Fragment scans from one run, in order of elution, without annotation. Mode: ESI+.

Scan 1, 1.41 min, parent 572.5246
mass/charge & RA \\
566.9706 & 412 \\
554.8113 & 453 \\
543.4981 & 350 \\
528.0126 & 288 \\
527.4915 & 350 \\
527.3909 & 288 \\
527.1305 & 216 \\
527.0170 & 546 \\
526.5091 & 999 \\
524.7437 & 340 \\
524.1831 & 299 \\
519.5234 & 340 \\
510.2531 & 299 \\
487.1107 & 247 \\
478.9845 & 463 \\
454.7569 & 258 \\
425.9796 & 330 \\
381.4693 & 258 \\
338.0886 & 319 \\
334.0684 & 556 \\
280.9230 & 319 \\
272.9290 & 443 \\

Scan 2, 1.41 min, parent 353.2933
mass/charge & RA \\
353.2985 & 999 \\
351.2847 & 805 \\
351.2404 & 246 \\
336.3455 & 136 \\
310.0172 & 136 \\
304.7941 & 251 \\
297.8990 & 204 \\
281.9512 & 173 \\
263.0585 & 267 \\
253.0183 & 235 \\
251.0122 & 157 \\
243.0741 & 146 \\
218.1733 & 502 \\
161.0566 & 188 \\
160.1287 & 555 \\
146.0605 & 214 \\
133.9740 & 173 \\
131.0078 & 167 \\
111.0940 & 194 \\
100.0743 & 277 \\
98.9843 & 230 \\

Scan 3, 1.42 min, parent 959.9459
mass/charge & RA \\
959.9555 & 999 \\
957.9863 & 299 \\
944.0087 & 336 \\
829.9094 & 308 \\
813.5377 & 420 \\
788.9449 & 420 \\
785.7733 & 448 \\
783.1258 & 430 \\
775.7532 & 299 \\
764.3610 & 373 \\
747.3624 & 486 \\
701.9620 & 383 \\
648.8837 & 308 \\
611.0380 & 383 \\
553.3029 & 383 \\
536.7964 & 345 \\
533.9738 & 345 \\
450.4893 & 411 \\
430.8771 & 355 \\
384.9285 & 318 \\
327.7875 & 299 \\
115.0360 & 345 \\

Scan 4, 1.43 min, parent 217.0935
mass/charge & RA \\
215.1756 & 283 \\
215.0939 & 365 \\
215.0618 & 380 \\
201.0053 & 291 \\
199.0942 & 239 \\
199.0520 & 350 \\
188.9909 & 298 \\
183.0929 & 328 \\
177.0038 & 268 \\
176.9256 & 253 \\
174.9936 & 298 \\
174.0469 & 350 \\
159.0977 & 239 \\
153.0198 & 313 \\
145.0836 & 365 \\
144.0791 & 999 \\
142.1239 & 306 \\
130.9986 & 328 \\
120.0824 & 246 \\
98.9804 & 365 \\
97.0692 & 276 \\

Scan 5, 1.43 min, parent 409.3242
mass/charge & RA \\
409.3255 & 999 \\
407.2798 & 369 \\
369.0452 & 277 \\
349.2069 & 235 \\
348.9578 & 369 \\
348.9243 & 260 \\
329.0353 & 302 \\
295.2588 & 277 \\
294.1327 & 168 \\
293.9007 & 176 \\
293.0791 & 277 \\
277.2262 & 353 \\
276.2118 & 353 \\
274.1138 & 319 \\
232.1513 & 210 \\
230.9189 & 285 \\
223.0996 & 201 \\
200.1654 & 428 \\
160.1360 & 378 \\
142.1191 & 420 \\
141.0890 & 311 \\
126.1318 & 361 \\

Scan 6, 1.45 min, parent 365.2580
mass/charge & RA \\
346.1866 & 140 \\
326.9235 & 131 \\
325.9923 & 116 \\
324.0030 & 107 \\
307.1124 & 122 \\
303.2362 & 116 \\
297.2228 & 149 \\
296.9141 & 107 \\
295.1098 & 140 \\
257.9165 & 110 \\
246.8584 & 119 \\
244.0494 & 137 \\
233.1603 & 167 \\
232.1555 & 999 \\
206.1359 & 107 \\
206.0616 & 125 \\
167.0667 & 122 \\
161.1450 & 98 \\
160.1325 & 385 \\
142.1250 & 134 \\
132.0760 & 119 \\
131.0698 & 122 \\

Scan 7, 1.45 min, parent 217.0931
mass/charge & RA \\
200.0641 & 300 \\
193.0035 & 258 \\
185.0098 & 283 \\
182.9799 & 283 \\
145.0881 & 475 \\
144.0796 & 999 \\
143.0768 & 325 \\
129.0133 & 300 \\
103.0524 & 658 \\
98.0994 & 416 \\

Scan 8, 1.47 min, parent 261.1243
mass/charge & RA \\
259.0557 & 344 \\
256.7929 & 368 \\
252.0855 & 384 \\
247.2464 & 352 \\
243.1373 & 312 \\
243.0433 & 447 \\
238.2369 & 328 \\
232.9011 & 384 \\
230.1849 & 304 \\
221.0329 & 304 \\
220.0931 & 511 \\
218.7607 & 432 \\
198.1158 & 440 \\
186.8333 & 320 \\
177.1217 & 376 \\
171.9949 & 312 \\
165.0410 & 472 \\
150.0558 & 407 \\
132.1026 & 999 \\
130.0462 & 376 \\
115.0873 & 384 \\
115.0340 & 320 \\

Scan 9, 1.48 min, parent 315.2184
mass/charge & RA \\
299.2643 & 732 \\
285.2793 & 767 \\
273.9658 & 589 \\
236.7709 & 821 \\
227.0886 & 749 \\
223.0374 & 857 \\
222.0281 & 232 \\
221.0300 & 732 \\
220.9915 & 928 \\
168.0508 & 999 \\
161.0895 & 749 \\
120.1262 & 589 \\
117.0296 & 767 \\
112.9878 & 821 \\

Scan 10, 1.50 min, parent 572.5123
mass/charge & RA \\
546.9882 & 414 \\
530.7511 & 317 \\
528.4796 & 402 \\
527.0212 & 573 \\
526.7563 & 122 \\
526.5002 & 999 \\
510.9640 & 463 \\
478.0098 & 256 \\
454.4942 & 512 \\
453.9089 & 524 \\
423.9616 & 414 \\
396.8379 & 402 \\
336.0831 & 560 \\
297.0000 & 901 \\
271.9504 & 402 \\
131.0035 & 524 \\
116.9801 & 560 \\

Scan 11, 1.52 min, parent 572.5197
mass/charge & RA \\
526.9844 & 381 \\
526.5068 & 999 \\
496.1739 & 237 \\
493.0538 & 566 \\
478.7538 & 350 \\
448.8564 & 51 \\
442.0063 & 474 \\
424.4655 & 453 \\
421.8865 & 165 \\
420.9959 & 237 \\
420.0084 & 598 \\
417.1625 & 134 \\
400.1667 & 206 \\
394.7948 & 237 \\
354.9836 & 381 \\
236.9607 & 371 \\
229.1594 & 350 \\
188.0074 & 433 \\

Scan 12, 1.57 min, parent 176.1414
mass/charge & RA \\
176.1377 & 316 \\
174.0942 & 324 \\
158.1176 & 384 \\
158.0040 & 435 \\
142.1192 & 282 \\
141.0891 & 418 \\
140.1122 & 188 \\
138.1248 & 999 \\
132.0074 & 435 \\
130.0053 & 128 \\
129.9485 & 359 \\
129.1160 & 914 \\
114.1095 & 196 \\
114.0946 & 273 \\
113.0914 & 444 \\
112.1074 & 94 \\
106.9922 & 273 \\
93.8979 & 282 \\
76.1073 & 333 \\

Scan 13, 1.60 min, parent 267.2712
mass/charge & RA \\
265.1477 & 369 \\
265.0603 & 405 \\
235.1324 & 432 \\
226.9559 & 477 \\
223.0462 & 405 \\
219.1404 & 324 \\
215.1290 & 495 \\
212.1419 & 324 \\
211.1980 & 369 \\
208.0661 & 315 \\
207.0569 & 297 \\
207.0168 & 387 \\
185.0044 & 342 \\
179.1002 & 378 \\
177.0052 & 999 \\
176.0717 & 333 \\
166.0010 & 342 \\
144.9347 & 261 \\
137.1320 & 468 \\
130.9987 & 342 \\
115.0403 & 423 \\
100.9921 & 342 \\

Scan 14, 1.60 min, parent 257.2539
mass/charge & RA \\
255.1182 & 95 \\
241.9667 & 43 \\
240.1480 & 95 \\
239.1468 & 999 \\
236.9913 & 138 \\
223.2127 & 141 \\
211.0043 & 157 \\
209.0461 & 129 \\
199.0858 & 117 \\
195.0797 & 126 \\
167.0384 & 111 \\
149.0677 & 163 \\
146.9903 & 101 \\
137.0644 & 101 \\
134.9640 & 169 \\
131.0010 & 120 \\
112.0273 & 148 \\
101.0581 & 169 \\
98.0659 & 151 \\

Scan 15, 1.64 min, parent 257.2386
mass/charge & RA \\
255.1214 & 285 \\
242.2217 & 273 \\
240.1079 & 304 \\
239.1475 & 999 \\
239.1191 & 254 \\
223.0551 & 267 \\
222.0992 & 298 \\
214.0067 & 285 \\
196.9995 & 323 \\
196.0955 & 217 \\
195.1242 & 639 \\
193.0947 & 254 \\
179.1214 & 267 \\
176.8542 & 242 \\
164.9846 & 261 \\
153.1232 & 285 \\
139.1176 & 304 \\
132.9992 & 304 \\
131.0078 & 229 \\
122.1081 & 267 \\
115.0467 & 354 \\
88.1011 & 372 \\

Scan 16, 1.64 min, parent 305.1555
mass/charge & RA \\
305.1558 & 999 \\
287.1982 & 315 \\
287.0498 & 369 \\
285.2744 & 675 \\
285.1178 & 351 \\
262.0589 & 378 \\
257.0416 & 333 \\
239.0452 & 288 \\
227.1815 & 315 \\
206.0959 & 297 \\
202.8945 & 378 \\
196.9492 & 270 \\
163.0731 & 414 \\
138.0657 & 423 \\
137.0644 & 405 \\
117.0231 & 270 \\
97.0477 & 414 \\

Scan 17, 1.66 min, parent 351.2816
mass/charge & RA \\
351.2850 & 999 \\
349.1798 & 591 \\
331.1647 & 364 \\
324.9473 & 199 \\
313.8514 & 320 \\
304.0925 & 221 \\
290.1022 & 166 \\
290.0039 & 237 \\
266.0328 & 270 \\
260.0684 & 287 \\
257.0254 & 260 \\
251.0499 & 287 \\
223.1084 & 110 \\
219.1821 & 210 \\
218.1685 & 204 \\
210.2590 & 94 \\
185.0800 & 188 \\
160.1385 & 221 \\
159.1001 & 210 \\
157.0610 & 248 \\
142.1238 & 215 \\
131.0054 & 182 \\

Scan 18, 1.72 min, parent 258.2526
mass/charge & RA \\
256.2605 & 610 \\
256.1394 & 962 \\
248.0134 & 481 \\
245.9681 & 740 \\
240.1510 & 740 \\
239.1462 & 666 \\
232.1665 & 887 \\
223.0619 & 925 \\
217.0655 & 795 \\
201.1803 & 573 \\
200.0950 & 887 \\
199.0998 & 610 \\
197.1223 & 795 \\
193.0891 & 999 \\
183.0956 & 925 \\
182.1570 & 555 \\
151.8528 & 814 \\
136.9199 & 555 \\
125.0947 & 777 \\
115.0552 & 351 \\
107.0869 & 740 \\
96.8929 & 629 \\

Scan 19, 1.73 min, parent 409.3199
mass/charge & RA \\
407.3321 & 372 \\
407.2758 & 546 \\
388.2779 & 174 \\
383.2204 & 325 \\
366.1303 & 406 \\
348.9727 & 534 \\
338.3338 & 267 \\
321.0991 & 383 \\
320.0373 & 464 \\
276.2166 & 383 \\
249.9383 & 383 \\
236.0028 & 348 \\
228.9907 & 511 \\
218.1811 & 999 \\
198.9426 & 302 \\
180.8996 & 441 \\
171.9634 & 488 \\
166.9175 & 511 \\
160.1324 & 592 \\
127.1037 & 464 \\
119.0641 & 360 \\

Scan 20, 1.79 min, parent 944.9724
mass/charge & RA \\
941.9133 & 896 \\
854.4417 & 792 \\
849.1159 & 999 \\
812.9650 & 672 \\
793.4122 & 534 \\
791.8939 & 517 \\
763.9929 & 706 \\
689.8517 & 586 \\
652.1273 & 568 \\
627.7632 & 465 \\
558.0929 & 809 \\
525.7244 & 189 \\
465.9092 & 672 \\
462.8816 & 362 \\
392.9584 & 293 \\
371.6765 & 517 \\
368.0522 & 672 \\
277.0276 & 758 \\
237.1507 & 517 \\
218.0976 & 655 \\
202.0875 & 672 \\

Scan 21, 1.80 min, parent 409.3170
mass/charge & RA \\
407.2037 & 675 \\
392.1895 & 563 \\
388.7645 & 717 \\
369.1104 & 605 \\
350.8677 & 619 \\
348.9395 & 563 \\
348.1778 & 633 \\
277.2098 & 507 \\
276.2216 & 830 \\
218.1737 & 999 \\
214.0213 & 774 \\
197.1196 & 774 \\
191.0566 & 619 \\
187.1870 & 535 \\
165.0588 & 535 \\
162.0380 & 577 \\
161.1349 & 689 \\
160.1362 & 689 \\
142.1216 & 549 \\
124.1152 & 816 \\
121.9740 & 549 \\
109.0896 & 704 \\

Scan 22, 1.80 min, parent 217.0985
mass/charge & RA \\
215.1758 & 317 \\
215.0707 & 168 \\
201.1239 & 185 \\
198.1155 & 257 \\
195.1159 & 341 \\
183.1038 & 144 \\
173.1110 & 221 \\
155.0625 & 257 \\
145.0905 & 239 \\
144.0805 & 999 \\
143.0793 & 299 \\
131.0081 & 251 \\
127.0521 & 311 \\
99.9808 & 323 \\
92.8863 & 311 \\

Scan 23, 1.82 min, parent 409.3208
mass/charge & RA \\
409.3242 & 999 \\
407.2721 & 135 \\
404.1577 & 155 \\
395.1826 & 155 \\
390.2767 & 145 \\
371.3007 & 228 \\
334.1086 & 259 \\
323.2245 & 233 \\
313.0486 & 254 \\
289.0021 & 202 \\
287.1411 & 186 \\
276.2135 & 171 \\
227.9681 & 223 \\
218.1724 & 393 \\
204.0129 & 186 \\
200.1600 & 160 \\
184.2122 & 228 \\
160.1345 & 223 \\
142.1216 & 191 \\
135.0427 & 290 \\
126.1208 & 264 \\
124.1108 & 191 \\

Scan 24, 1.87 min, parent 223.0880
mass/charge & RA \\
207.0999 & 542 \\
205.0825 & 880 \\
200.9885 & 813 \\
189.0485 & 677 \\
186.9176 & 796 \\
179.0576 & 610 \\
177.0078 & 372 \\
168.0766 & 542 \\
155.1095 & 999 \\
149.1090 & 491 \\
141.9579 & 779 \\
135.0288 & 796 \\
130.0757 & 576 \\
122.0598 & 626 \\
109.0647 & 576 \\
98.9785 & 728 \\

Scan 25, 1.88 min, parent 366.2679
mass/charge & RA \\
366.2658 & 901 \\
364.2101 & 274 \\
321.0244 & 216 \\
307.1194 & 255 \\
305.1731 & 268 \\
304.1206 & 216 \\
285.2725 & 222 \\
277.0939 & 229 \\
276.2134 & 235 \\
268.9135 & 255 \\
267.9060 & 281 \\
248.0543 & 287 \\
247.7191 & 307 \\
232.1562 & 326 \\
227.9681 & 261 \\
187.1407 & 255 \\
167.0693 & 216 \\
161.1299 & 229 \\
160.1348 & 999 \\
142.1216 & 535 \\
131.0733 & 542 \\
129.0835 & 333 \\

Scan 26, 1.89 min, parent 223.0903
mass/charge & RA \\
223.0920 & 999 \\
221.1364 & 119 \\
221.0800 & 162 \\
205.1258 & 116 \\
198.9932 & 182 \\
198.9483 & 129 \\
191.0456 & 189 \\
182.9783 & 215 \\
178.0471 & 106 \\
176.0744 & 155 \\
176.0374 & 162 \\
175.0224 & 139 \\
174.0313 & 152 \\
164.0148 & 142 \\
163.9970 & 172 \\
145.0690 & 172 \\
141.9583 & 132 \\
131.0694 & 122 \\
126.1364 & 103 \\
115.0788 & 122 \\
115.0403 & 162 \\
110.9389 & 149 \\

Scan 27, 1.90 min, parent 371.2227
mass/charge & RA \\
369.2787 & 365 \\
369.1908 & 365 \\
369.1151 & 999 \\
362.6585 & 729 \\
357.0639 & 446 \\
326.0678 & 662 \\
314.0881 & 351 \\
313.0556 & 594 \\
310.9817 & 378 \\
304.1345 & 405 \\
300.2497 & 351 \\
278.0435 & 500 \\
261.2543 & 486 \\
231.2155 & 500 \\
229.1775 & 446 \\
226.1210 & 351 \\
223.0463 & 324 \\
217.0569 & 621 \\
164.0581 & 473 \\
163.0046 & 743 \\
130.0552 & 432 \\
124.1063 & 554 \\

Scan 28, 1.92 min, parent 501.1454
mass/charge & RA \\
499.2419 & 819 \\
494.1991 & 280 \\
458.0179 & 880 \\
441.2871 & 600 \\
439.4747 & 840 \\
436.0273 & 999 \\
427.4433 & 699 \\
407.1074 & 620 \\
399.7211 & 240 \\
357.0790 & 620 \\
343.8247 & 320 \\
339.7117 & 340 \\
281.1400 & 800 \\
279.9800 & 899 \\
271.0486 & 420 \\
251.1196 & 680 \\
199.0971 & 500 \\
186.8877 & 500 \\
181.0871 & 880 \\
176.1035 & 819 \\
138.0657 & 540 \\
133.0314 & 979 \\

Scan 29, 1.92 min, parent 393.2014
mass/charge & RA \\
393.2060 & 999 \\
391.3860 & 141 \\
391.0983 & 232 \\
366.0925 & 225 \\
347.9588 & 295 \\
346.9684 & 232 \\
335.1060 & 281 \\
331.3064 & 218 \\
331.0710 & 190 \\
303.0908 & 295 \\
299.0199 & 338 \\
283.8056 & 232 \\
267.1281 & 289 \\
227.2056 & 197 \\
223.0939 & 366 \\
217.1390 & 260 \\
166.1190 & 359 \\
137.0668 & 302 \\
136.0760 & 239 \\

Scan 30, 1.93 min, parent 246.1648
mass/charge & RA \\
244.2920 & 481 \\
244.2043 & 928 \\
244.1427 & 535 \\
232.0606 & 981 \\
228.9607 & 535 \\
228.1213 & 606 \\
226.9566 & 178 \\
209.1555 & 553 \\
199.1786 & 785 \\
193.0920 & 999 \\
183.1011 & 838 \\
175.1119 & 892 \\
170.0845 & 196 \\
156.0751 & 749 \\
154.9782 & 820 \\
154.0679 & 838 \\
153.0987 & 802 \\
144.9875 & 464 \\
140.0675 & 678 \\
116.1036 & 749 \\
109.0982 & 767 \\

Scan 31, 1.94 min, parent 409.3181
mass/charge & RA \\
409.3240 & 999 \\
407.1113 & 156 \\
405.9758 & 118 \\
392.0752 & 129 \\
366.0086 & 129 \\
349.0955 & 167 \\
348.9431 & 138 \\
347.1796 & 112 \\
330.1012 & 106 \\
321.1170 & 123 \\
313.0661 & 112 \\
304.9887 & 120 \\
302.1214 & 120 \\
278.9985 & 112 \\
276.2173 & 220 \\
224.0966 & 144 \\
218.1742 & 282 \\
200.1740 & 162 \\
161.1349 & 141 \\
160.1385 & 141 \\
142.1216 & 103 \\
124.1141 & 132 \\

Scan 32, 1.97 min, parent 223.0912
mass/charge & RA \\
223.0940 & 999 \\
221.0804 & 128 \\
221.0358 & 125 \\
218.2483 & 113 \\
213.0791 & 39 \\
207.1285 & 78 \\
200.9687 & 116 \\
194.9185 & 60 \\
194.0000 & 140 \\
191.0786 & 39 \\
190.9960 & 149 \\
180.2151 & 155 \\
175.0197 & 116 \\
153.0518 & 146 \\
146.9710 & 146 \\
110.1376 & 110 \\

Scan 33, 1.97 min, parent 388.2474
mass/charge & RA \\
388.2519 & 359 \\
386.2846 & 205 \\
386.0578 & 182 \\
378.8813 & 272 \\
372.2250 & 186 \\
371.3004 & 249 \\
371.2274 & 999 \\
367.9800 & 186 \\
331.0998 & 191 \\
307.0705 & 210 \\
297.1096 & 210 \\
295.0482 & 167 \\
283.1320 & 186 \\
275.1098 & 220 \\
261.1513 & 210 \\
241.0802 & 186 \\
223.0938 & 196 \\
191.9350 & 244 \\
177.1163 & 239 \\
156.0602 & 225 \\
136.1665 & 167 \\
114.1052 & 196 \\

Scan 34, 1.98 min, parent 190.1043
mass/charge & RA \\
188.0674 & 258 \\
178.9670 & 245 \\
174.1572 & 278 \\
170.9758 & 192 \\
167.9836 & 199 \\
164.9821 & 258 \\
156.1298 & 212 \\
153.0937 & 132 \\
149.9655 & 774 \\
145.9715 & 232 \\
144.1261 & 159 \\
144.1047 & 999 \\
143.1387 & 66 \\
142.1286 & 291 \\
128.0320 & 337 \\
95.0856 & 251 \\
88.9624 & 291 \\

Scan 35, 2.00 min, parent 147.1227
mass/charge & RA \\
147.1231 & 468 \\
141.1364 & 478 \\
138.1148 & 542 \\
131.0056 & 478 \\
130.1188 & 436 \\
130.0847 & 393 \\
130.0500 & 191 \\
129.1147 & 999 \\
127.0768 & 436 \\
124.1130 & 436 \\
120.1152 & 765 \\
111.1036 & 691 \\
98.0935 & 404 \\
97.0771 & 425 \\
82.0018 & 606 \\

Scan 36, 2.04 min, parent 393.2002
mass/charge & RA \\
374.2321 & 552 \\
370.2085 & 537 \\
335.1096 & 492 \\
334.1122 & 656 \\
331.2954 & 671 \\
329.1727 & 522 \\
307.1577 & 716 \\
304.1205 & 671 \\
299.0370 & 567 \\
276.1671 & 745 \\
258.9627 & 999 \\
248.0167 & 656 \\
242.0700 & 581 \\
196.0956 & 596 \\
192.9869 & 641 \\
167.0333 & 611 \\
131.0010 & 716 \\
127.9937 & 522 \\
123.0511 & 656 \\
114.1265 & 656 \\
114.0563 & 567 \\
110.0729 & 626 \\

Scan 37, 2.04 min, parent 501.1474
mass/charge & RA \\
468.2402 & 810 \\
462.0214 & 586 \\
448.2200 & 844 \\
415.2747 & 999 \\
404.2615 & 689 \\
401.1227 & 724 \\
400.1667 & 620 \\
382.1500 & 620 \\
381.9594 & 534 \\
292.1465 & 741 \\
280.1431 & 775 \\
252.0981 & 637 \\
233.0681 & 896 \\
229.0299 & 672 \\
217.1301 & 792 \\
212.0926 & 689 \\
211.1315 & 534 \\
146.0581 & 844 \\
139.0753 & 534 \\
136.0435 & 810 \\
120.0803 & 672 \\
113.0808 & 844 \\

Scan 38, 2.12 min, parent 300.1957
mass/charge & RA \\
298.1219 & 245 \\
284.1371 & 170 \\
283.1768 & 999 \\
281.1295 & 170 \\
273.0668 & 173 \\
257.2467 & 433 \\
243.0025 & 188 \\
240.0644 & 177 \\
237.1840 & 188 \\
195.1252 & 166 \\
187.1785 & 213 \\
185.1259 & 166 \\
177.1062 & 296 \\
155.0721 & 202 \\
153.0861 & 227 \\
144.8555 & 209 \\
137.0628 & 299 \\
135.0910 & 191 \\
133.0854 & 681 \\
132.0803 & 220 \\
122.0371 & 173 \\
112.0269 & 166 \\

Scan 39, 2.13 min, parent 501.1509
mass/charge & RA \\
501.1549 & 999 \\
490.7889 & 197 \\
478.7444 & 165 \\
455.5036 & 117 \\
449.6656 & 129 \\
441.2445 & 120 \\
441.1609 & 191 \\
410.1841 & 117 \\
395.0750 & 129 \\
383.2550 & 135 \\
372.1786 & 129 \\
313.1572 & 123 \\
298.1391 & 120 \\
279.0546 & 135 \\
274.9840 & 153 \\
263.1357 & 141 \\
237.0431 & 111 \\
223.1054 & 111 \\
199.0743 & 108 \\
191.0233 & 129 \\
181.0921 & 117 \\
123.0509 & 194 \\

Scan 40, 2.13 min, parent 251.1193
mass/charge & RA \\
249.2401 & 616 \\
249.2149 & 765 \\
249.1552 & 893 \\
249.0045 & 893 \\
243.8719 & 446 \\
236.0489 & 595 \\
235.1259 & 850 \\
233.0798 & 744 \\
229.0235 & 744 \\
228.1270 & 191 \\
218.8309 & 446 \\
211.1254 & 723 \\
196.0396 & 999 \\
190.0619 & 765 \\
189.8288 & 829 \\
167.0202 & 723 \\
138.9883 & 723 \\
120.0845 & 723 \\
113.9605 & 680 \\
112.9875 & 850 \\

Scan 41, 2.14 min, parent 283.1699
mass/charge & RA \\
281.1453 & 493 \\
281.0957 & 293 \\
267.1570 & 256 \\
266.1691 & 250 \\
264.1341 & 275 \\
239.0203 & 281 \\
223.0946 & 287 \\
221.1346 & 262 \\
191.0233 & 262 \\
190.9986 & 262 \\
189.0619 & 381 \\
185.0908 & 319 \\
177.1223 & 275 \\
173.0008 & 275 \\
159.1428 & 256 \\
133.0863 & 999 \\
133.0404 & 250 \\
109.1020 & 250 \\
103.0724 & 293 \\
102.0507 & 244 \\
99.1130 & 256 \\
96.0816 & 250 \\

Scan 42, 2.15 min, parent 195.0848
mass/charge & RA \\
195.0876 & 999 \\
193.0862 & 180 \\
192.9872 & 198 \\
179.0733 & 198 \\
177.0075 & 166 \\
174.8168 & 203 \\
167.9783 & 189 \\
163.0856 & 216 \\
163.0374 & 239 \\
154.9805 & 147 \\
151.9581 & 147 \\
147.0529 & 221 \\
146.9781 & 230 \\
139.0739 & 147 \\
138.0620 & 110 \\
136.9664 & 161 \\
125.0279 & 212 \\
118.9663 & 285 \\
118.1451 & 147 \\
111.0499 & 143 \\
110.0771 & 221 \\
104.0404 & 244 \\

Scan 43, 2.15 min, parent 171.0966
mass/charge & RA \\
169.0892 & 389 \\
169.0515 & 999 \\
164.1063 & 352 \\
159.9798 & 315 \\
155.1044 & 416 \\
151.0347 & 389 \\
147.8672 & 333 \\
144.0781 & 278 \\
141.0511 & 370 \\
139.0491 & 564 \\
132.0049 & 324 \\
131.0350 & 490 \\
131.0008 & 722 \\
123.9665 & 370 \\
123.0774 & 472 \\
114.0307 & 527 \\
112.0777 & 444 \\
112.0229 & 444 \\
110.9744 & 389 \\
109.0999 & 287 \\
98.0618 & 426 \\
97.0672 & 472 \\

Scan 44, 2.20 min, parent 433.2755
mass/charge & RA \\
431.2966 & 969 \\
416.2560 & 584 \\
415.2534 & 999 \\
410.2326 & 333 \\
410.1681 & 481 \\
389.1329 & 355 \\
388.1482 & 377 \\
387.1373 & 392 \\
339.1173 & 333 \\
313.0798 & 333 \\
301.0705 & 429 \\
274.0807 & 525 \\
266.1626 & 370 \\
263.1390 & 333 \\
246.1427 & 385 \\
221.1361 & 333 \\
205.9985 & 326 \\
177.1202 & 474 \\
160.1309 & 355 \\
135.0795 & 370 \\
133.0827 & 363 \\
125.0657 & 488 \\

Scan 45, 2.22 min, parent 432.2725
mass/charge & RA \\
432.2784 & 389 \\
430.2615 & 211 \\
416.2582 & 333 \\
415.2521 & 999 \\
409.8337 & 255 \\
373.1298 & 178 \\
352.1880 & 200 \\
343.1198 & 229 \\
341.2167 & 152 \\
323.1811 & 178 \\
318.1033 & 166 \\
291.1300 & 178 \\
291.0791 & 192 \\
287.0732 & 178 \\
250.0891 & 148 \\
217.0859 & 152 \\
192.0644 & 163 \\
185.1666 & 152 \\
182.1596 & 148 \\
177.1172 & 170 \\
174.0363 & 148 \\
143.1195 & 163 \\

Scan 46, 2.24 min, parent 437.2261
mass/charge & RA \\
435.3459 & 599 \\
435.2911 & 866 \\
430.7690 & 816 \\
419.7426 & 516 \\
417.2511 & 599 \\
380.0746 & 749 \\
369.1173 & 633 \\
343.1196 & 799 \\
289.7055 & 533 \\
280.1393 & 500 \\
270.1184 & 516 \\
246.7704 & 666 \\
237.1165 & 749 \\
236.0972 & 883 \\
235.1197 & 633 \\
230.1179 & 566 \\
209.0894 & 999 \\
195.0210 & 599 \\
185.0798 & 633 \\
158.0900 & 649 \\
153.0269 & 866 \\
126.9980 & 866 \\

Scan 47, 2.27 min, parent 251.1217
mass/charge & RA \\
251.1250 & 999 \\
249.0829 & 118 \\
225.0923 & 73 \\
225.0147 & 165 \\
214.0850 & 81 \\
214.0617 & 90 \\
209.1436 & 134 \\
207.1024 & 90 \\
202.0758 & 131 \\
192.9783 & 112 \\
191.0343 & 112 \\
159.0850 & 109 \\
140.9730 & 129 \\
131.0053 & 112 \\
115.1575 & 87 \\
114.9462 & 92 \\

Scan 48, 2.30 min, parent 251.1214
mass/charge & RA \\
251.1246 & 999 \\
249.1804 & 72 \\
249.1082 & 68 \\
232.0784 & 83 \\
221.0326 & 107 \\
210.1089 & 87 \\
207.0023 & 70 \\
206.9765 & 89 \\
206.1300 & 81 \\
203.0757 & 94 \\
190.9299 & 49 \\
174.1492 & 40 \\
173.0846 & 111 \\
141.1126 & 55 \\
139.1010 & 32 \\
139.0517 & 70 \\
114.9698 & 102 \\
99.9389 & 49 \\

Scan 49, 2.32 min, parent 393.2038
mass/charge & RA \\
393.2089 & 999 \\
377.1053 & 93 \\
375.2449 & 90 \\
362.1656 & 88 \\
347.1052 & 83 \\
311.1428 & 109 \\
304.0891 & 80 \\
295.1916 & 76 \\
281.1464 & 69 \\
225.0627 & 69 \\
213.1254 & 90 \\
209.0765 & 90 \\
175.0828 & 97 \\
170.9966 & 85 \\
167.0872 & 88 \\
156.0650 & 93 \\
153.0911 & 78 \\
149.0287 & 67 \\
148.0779 & 99 \\
132.1056 & 93 \\
125.0546 & 67 \\
110.9556 & 83 \\

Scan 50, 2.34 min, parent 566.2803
mass/charge & RA \\
564.0174 & 904 \\
560.2052 & 878 \\
552.2641 & 635 \\
549.8209 & 999 \\
488.7677 & 554 \\
477.1307 & 594 \\
461.0761 & 594 \\
445.1577 & 743 \\
366.1492 & 662 \\
339.1284 & 716 \\
321.1132 & 688 \\
291.0894 & 756 \\
275.0997 & 635 \\
238.1199 & 635 \\
229.0899 & 608 \\
226.1597 & 621 \\
196.1093 & 945 \\
165.0561 & 567 \\
137.0620 & 554 \\
136.0782 & 635 \\
123.0399 & 608 \\
96.9732 & 729 \\

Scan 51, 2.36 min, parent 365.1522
mass/charge & RA \\
365.1572 & 999 \\
363.1967 & 137 \\
363.1580 & 187 \\
362.2453 & 97 \\
355.0360 & 135 \\
345.1335 & 102 \\
320.1191 & 97 \\
305.1555 & 102 \\
302.1075 & 118 \\
295.1678 & 111 \\
253.1132 & 128 \\
244.1270 & 104 \\
243.1454 & 142 \\
235.9905 & 99 \\
235.1079 & 116 \\
234.0898 & 113 \\
232.0937 & 111 \\
230.1183 & 102 \\
211.0678 & 125 \\
210.8048 & 111 \\
197.1111 & 120 \\
188.0755 & 135 \\

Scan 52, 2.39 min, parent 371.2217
mass/charge & RA \\
371.2261 & 999 \\
369.2171 & 240 \\
369.1330 & 224 \\
353.1373 & 306 \\
350.0775 & 224 \\
326.1734 & 218 \\
309.0892 & 229 \\
290.0751 & 224 \\
283.1747 & 257 \\
281.1363 & 257 \\
267.1148 & 300 \\
259.1707 & 224 \\
198.1770 & 218 \\
177.1124 & 377 \\
165.0893 & 218 \\
159.0776 & 207 \\
158.1778 & 235 \\
148.0464 & 306 \\
133.0891 & 240 \\
116.0734 & 262 \\
107.0539 & 235 \\
96.0641 & 207 \\

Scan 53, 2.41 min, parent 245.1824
mass/charge & RA \\
245.1851 & 580 \\
243.2384 & 264 \\
243.1398 & 825 \\
239.2327 & 290 \\
232.0936 & 361 \\
216.1322 & 277 \\
211.1313 & 264 \\
202.9396 & 303 \\
199.1783 & 290 \\
197.1262 & 535 \\
192.0755 & 393 \\
191.0619 & 354 \\
188.0590 & 354 \\
175.1143 & 297 \\
173.1344 & 303 \\
161.0034 & 309 \\
153.0886 & 264 \\
136.0062 & 335 \\
132.1027 & 999 \\
120.0845 & 258 \\
119.0857 & 258 \\
111.0730 & 264 \\

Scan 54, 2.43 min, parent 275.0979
mass/charge & RA \\
275.0963 & 560 \\
273.1229 & 280 \\
258.0780 & 606 \\
213.1080 & 224 \\
203.1126 & 214 \\
203.0881 & 423 \\
202.0859 & 999 \\
191.0729 & 280 \\
184.0753 & 408 \\
183.0915 & 214 \\
170.0584 & 235 \\
169.0789 & 250 \\
167.0692 & 229 \\
159.0931 & 413 \\
156.0828 & 612 \\
142.0858 & 214 \\
134.0684 & 240 \\
131.0751 & 306 \\
130.1027 & 229 \\
129.0660 & 265 \\
128.0662 & 255 \\
115.0576 & 235 \\

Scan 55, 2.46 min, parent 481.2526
mass/charge & RA \\
477.8479 & 767 \\
475.2458 & 710 \\
460.2003 & 724 \\
457.6808 & 825 \\
451.9641 & 753 \\
451.1691 & 883 \\
370.0471 & 767 \\
362.1617 & 651 \\
317.0819 & 637 \\
316.1294 & 637 \\
315.1247 & 622 \\
280.1194 & 637 \\
279.1810 & 622 \\
279.1201 & 695 \\
273.1589 & 999 \\
269.1970 & 637 \\
242.0882 & 637 \\
241.1479 & 738 \\
228.9392 & 651 \\
210.0714 & 854 \\
137.0609 & 738 \\
122.0376 & 811 \\

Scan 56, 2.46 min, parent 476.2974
mass/charge & RA \\
476.3038 & 420 \\
474.1513 & 157 \\
470.2483 & 177 \\
461.2766 & 151 \\
460.2902 & 393 \\
459.2783 & 999 \\
432.9777 & 165 \\
426.2709 & 133 \\
415.2479 & 331 \\
393.7077 & 151 \\
369.1099 & 139 \\
362.0783 & 154 \\
357.1160 & 160 \\
327.1966 & 142 \\
307.3352 & 171 \\
295.1914 & 157 \\
287.0832 & 157 \\
278.7090 & 171 \\
221.1422 & 142 \\
219.1254 & 145 \\
217.0741 & 201 \\
177.1091 & 281 \\

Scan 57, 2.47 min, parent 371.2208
mass/charge & RA \\
369.1836 & 180 \\
349.1361 & 193 \\
336.1811 & 165 \\
328.1477 & 189 \\
324.4022 & 165 \\
313.0956 & 189 \\
293.1539 & 177 \\
289.1302 & 189 \\
285.0067 & 196 \\
283.1902 & 183 \\
283.1672 & 177 \\
278.9916 & 171 \\
267.1689 & 186 \\
265.1662 & 364 \\
243.2136 & 180 \\
221.1388 & 370 \\
194.0525 & 165 \\
192.9978 & 168 \\
177.1132 & 596 \\
136.0759 & 235 \\
133.0860 & 999 \\
129.1058 & 171 \\

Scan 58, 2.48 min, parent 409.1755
mass/charge & RA \\
407.1973 & 962 \\
406.7496 & 477 \\
406.2502 & 999 \\
405.8070 & 426 \\
370.1392 & 330 \\
363.0675 & 323 \\
356.7139 & 374 \\
355.6660 & 338 \\
331.6973 & 382 \\
324.0761 & 330 \\
319.1157 & 367 \\
303.0800 & 323 \\
278.1546 & 404 \\
278.1048 & 536 \\
250.0808 & 389 \\
238.0646 & 485 \\
201.1011 & 367 \\
173.0899 & 338 \\
160.0932 & 382 \\
159.1152 & 330 \\
136.0803 & 316 \\
127.0901 & 323 \\

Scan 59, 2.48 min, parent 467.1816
mass/charge & RA \\
467.1875 & 999 \\
465.1315 & 201 \\
460.6702 & 244 \\
449.1047 & 183 \\
447.1416 & 196 \\
435.2708 & 214 \\
410.1964 & 209 \\
409.6767 & 205 \\
394.0909 & 218 \\
369.0985 & 201 \\
281.1386 & 353 \\
279.1215 & 375 \\
259.1674 & 209 \\
209.0810 & 218 \\
197.1110 & 227 \\
195.0740 & 201 \\
193.0862 & 170 \\
167.0897 & 266 \\
152.1618 & 192 \\
149.0724 & 179 \\
142.1214 & 222 \\
78.8784 & 201 \\

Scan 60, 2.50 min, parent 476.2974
mass/charge & RA \\
461.2758 & 113 \\
460.2825 & 247 \\
459.2784 & 999 \\
415.2571 & 105 \\
414.8041 & 110 \\
387.1414 & 77 \\
383.0878 & 71 \\
375.1024 & 69 \\
362.0975 & 86 \\
334.1519 & 83 \\
284.1843 & 68 \\
277.0771 & 68 \\
265.1617 & 275 \\
239.1774 & 88 \\
221.1386 & 97 \\
197.0078 & 79 \\
189.0784 & 68 \\
177.1139 & 85 \\
160.1360 & 82 \\
134.0916 & 71 \\
133.1001 & 72 \\
133.0843 & 105 \\

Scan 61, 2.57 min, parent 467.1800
mass/charge & RA \\
464.6939 & 768 \\
457.2086 & 892 \\
443.0986 & 815 \\
436.8582 & 645 \\
430.0924 & 707 \\
413.8562 & 876 \\
403.1616 & 922 \\
393.1671 & 753 \\
364.2325 & 722 \\
359.1573 & 707 \\
319.0802 & 845 \\
303.0697 & 707 \\
293.1267 & 753 \\
292.1123 & 645 \\
266.1497 & 845 \\
221.2309 & 722 \\
215.0821 & 707 \\
186.0831 & 645 \\
181.0602 & 661 \\
180.1508 & 999 \\
153.1279 & 722 \\
133.0496 & 876 \\

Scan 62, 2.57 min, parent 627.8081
mass/charge & RA \\
625.9589 & 848 \\
622.7368 & 848 \\
583.0801 & 787 \\
518.9337 & 923 \\
518.6074 & 802 \\
518.2823 & 818 \\
495.2697 & 681 \\
470.2443 & 772 \\
425.0189 & 757 \\
403.6732 & 787 \\
373.0585 & 939 \\
361.1590 & 696 \\
326.0998 & 999 \\
325.1626 & 726 \\
325.1088 & 833 \\
301.1224 & 757 \\
252.0979 & 787 \\
237.1321 & 772 \\
237.0861 & 726 \\
227.0973 & 757 \\
129.1218 & 818 \\
110.0702 & 939 \\

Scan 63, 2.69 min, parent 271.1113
mass/charge & RA \\
269.1318 & 485 \\
255.1147 & 999 \\
251.9998 & 427 \\
241.0150 & 436 \\
239.0726 & 388 \\
237.1381 & 417 \\
235.1016 & 504 \\
224.0844 & 378 \\
219.0989 & 398 \\
205.0371 & 485 \\
201.0926 & 475 \\
196.0897 & 427 \\
186.0314 & 436 \\
173.0663 & 582 \\
163.0653 & 427 \\
161.0892 & 553 \\
160.1359 & 388 \\
158.9596 & 378 \\
144.0567 & 572 \\
126.9084 & 446 \\
109.1040 & 436 \\
104.0810 & 407 \\

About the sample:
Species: Homo sapiens
Instrument: maXis
Extract: ethanol-water (1:1)
Method: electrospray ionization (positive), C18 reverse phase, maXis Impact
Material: skin swab
Clinical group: healthy
Study: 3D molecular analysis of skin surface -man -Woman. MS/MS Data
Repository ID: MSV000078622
